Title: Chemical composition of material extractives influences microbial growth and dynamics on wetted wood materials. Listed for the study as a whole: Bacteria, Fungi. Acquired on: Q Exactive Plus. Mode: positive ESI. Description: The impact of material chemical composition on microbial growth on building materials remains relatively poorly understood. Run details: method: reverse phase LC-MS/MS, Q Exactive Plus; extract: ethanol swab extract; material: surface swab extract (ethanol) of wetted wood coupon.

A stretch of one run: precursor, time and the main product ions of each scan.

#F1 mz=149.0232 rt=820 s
m/z (Th),rel. int.
59.0493,429
73.0648,899
121.0285,179
130.9581,40
149.0233,999

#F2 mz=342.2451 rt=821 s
m/z (Th),rel. int.
62.0338,60
64.9539,67
75.0260,999
117.0726,141
142.1602,69
301.1412,855
302.1448,156

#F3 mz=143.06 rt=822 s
m/z (Th),rel. int.
62.0681,93
69.0448,421
75.0259,114
75.9757,96
89.9970,111
100.0826,107
102.9619,102
143.0639,999

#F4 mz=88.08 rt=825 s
m/z (Th),rel. int.
63.9277,186
70.0649,999
72.0441,209

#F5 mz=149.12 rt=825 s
m/z (Th),rel. int.
59.0494,625
73.0647,999
115.1200,77
121.0283,290
131.1636,69

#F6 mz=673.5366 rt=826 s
m/z (Th),rel. int.
75.0260,999
93.0364,51
117.0729,257
286.2192,185
304.2292,83
328.2655,99

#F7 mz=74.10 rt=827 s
m/z (Th),rel. int.
58.0652,104
70.3808,67
74.0963,999

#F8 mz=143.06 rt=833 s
m/z (Th),rel. int.
69.0447,363
74.8922,96
117.9842,96
131.8640,100
143.0632,999

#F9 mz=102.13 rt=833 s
m/z (Th),rel. int.
58.0653,45
59.0605,195
74.0964,44
81.9665,27
102.1276,999

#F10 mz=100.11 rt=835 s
m/z (Th),rel. int.
55.0545,41
59.0606,999
83.0852,187
86.0334,38
100.1118,147

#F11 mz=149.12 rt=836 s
m/z (Th),rel. int.
53.9841,43
59.0493,566
73.0647,999
121.0284,120

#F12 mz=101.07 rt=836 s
m/z (Th),rel. int.
58.0652,54
59.0605,999
60.0446,50
74.0962,128
101.0705,47
